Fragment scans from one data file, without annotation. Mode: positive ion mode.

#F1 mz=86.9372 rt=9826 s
#m/z  Int. (%)
69.934  100
70.943  43
56.943  31
43.055  21
44.013  8
55.934  5
42.033  2

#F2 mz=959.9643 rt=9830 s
#m/z  Int. (%)
959.965  100
958.333  31

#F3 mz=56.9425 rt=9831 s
#m/z  Int. (%)
55.935  100
56.942  26
56.965  12
56.050  3
56.028  1
57.044  1

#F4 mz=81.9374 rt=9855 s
#m/z  Int. (%)
55.041  100
49.945  29
54.946  25
55.070  4

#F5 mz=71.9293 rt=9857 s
#m/z  Int. (%)
71.929  100
55.935  83
44.051  31
55.958  30
57.058  24
56.050  13
55.053  10

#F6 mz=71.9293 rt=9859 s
#m/z  Int. (%)
71.930  100
55.935  37
44.050  29
55.956  25
57.058  21
70.066  18
56.049  18
42.035  16
55.053  5
54.033  5

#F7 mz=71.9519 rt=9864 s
#m/z  Int. (%)
55.935  100
71.952  44
55.957  35
57.058  24
56.050  24
55.054  20
42.033  6
53.938  4
56.079  3
43.953  3

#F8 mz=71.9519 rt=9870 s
#m/z  Int. (%)
55.935  100
57.058  92
71.952  89
55.957  46
57.048  24
55.054  18
44.050  8
42.035  6
41.437  5

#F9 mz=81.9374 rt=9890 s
#m/z  Int. (%)
63.090  100
62.962  77
41.038  68
81.935  58
55.934  57
56.965  42
67.040  6
62.986  5

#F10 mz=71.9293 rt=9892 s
#m/z  Int. (%)
71.930  100
44.050  87
55.934  84
55.054  56
57.058  49
56.050  21
53.039  15
57.360  6
40.103  3

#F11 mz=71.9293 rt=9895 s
#m/z  Int. (%)
55.934  100
71.929  87
57.058  72
55.053  15
55.956  14
43.953  11
44.050  10
53.038  3

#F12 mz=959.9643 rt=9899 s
#m/z  Int. (%)
959.960  100
893.141  17

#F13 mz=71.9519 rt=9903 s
#m/z  Int. (%)
55.934  100
71.952  98
42.035  41
57.057  23
55.053  19
55.956  18
44.049  8
63.447  4

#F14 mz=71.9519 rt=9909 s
#m/z  Int. (%)
55.935  100
71.951  96
57.057  47
55.054  44
42.035  41
44.049  35
55.957  32
56.964  11
57.505  3
56.478  2

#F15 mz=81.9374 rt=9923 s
#m/z  Int. (%)
80.048  100
41.038  90
40.986  65
81.935  61
80.078  3

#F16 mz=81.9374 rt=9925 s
#m/z  Int. (%)
75.488  100
55.934  67

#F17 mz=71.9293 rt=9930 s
#m/z  Int. (%)
57.057  100
71.929  95
42.033  91
56.049  89
55.934  76
55.958  69
55.054  46
70.066  27
55.558  14
57.182  6

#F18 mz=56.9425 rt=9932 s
#m/z  Int. (%)
55.935  100
56.942  33
56.965  12

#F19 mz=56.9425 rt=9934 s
#m/z  Int. (%)
55.935  100
56.942  19
56.965  12
56.050  1

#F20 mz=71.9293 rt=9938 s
#m/z  Int. (%)
71.930  100
55.934  59
43.954  55
42.034  48
55.055  44
44.050  32
56.049  28
57.058  20
43.054  12
55.955  10

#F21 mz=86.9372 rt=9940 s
#m/z  Int. (%)
69.934  100
70.942  70
53.939  44
58.940  28
56.942  5
55.934  5

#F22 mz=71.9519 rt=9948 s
#m/z  Int. (%)
55.935  100
71.952  98
55.054  43
42.034  27
57.058  19
44.051  17
42.148  3

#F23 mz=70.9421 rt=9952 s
#m/z  Int. (%)
70.942  100
53.939  46
55.934  6

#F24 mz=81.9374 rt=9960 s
#m/z  Int. (%)
55.934  100
81.937  73
51.986  62
79.939  38

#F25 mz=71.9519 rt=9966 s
#m/z  Int. (%)
71.951  100
55.935  72
57.057  65
55.054  41
44.050  30
56.050  30
42.034  29
55.957  15
70.054  12
43.053  6

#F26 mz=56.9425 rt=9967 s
#m/z  Int. (%)
56.942  100
42.035  2

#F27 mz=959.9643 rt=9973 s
#m/z  Int. (%)
959.963  100
960.074  1

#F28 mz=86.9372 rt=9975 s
#m/z  Int. (%)
69.934  100
70.942  27
42.965  10
58.941  9
56.942  9
53.939  3

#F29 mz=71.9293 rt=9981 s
#m/z  Int. (%)
55.935  100
57.058  49
71.929  41
55.054  40
44.049  16
53.039  16
43.951  15
44.144  7
56.051  7
55.956  6

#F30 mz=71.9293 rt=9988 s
#m/z  Int. (%)
71.930  100
55.935  95
57.058  60
44.050  37
55.054  18
55.956  12
54.937  10
41.037  8
55.116  5
56.006  2

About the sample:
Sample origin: Homo sapiens
Acquired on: 6545 Q-TOF LC/MS
Dose: 05 uL injection
Project: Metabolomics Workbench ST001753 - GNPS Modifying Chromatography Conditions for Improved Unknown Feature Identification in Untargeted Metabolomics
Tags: GNPS
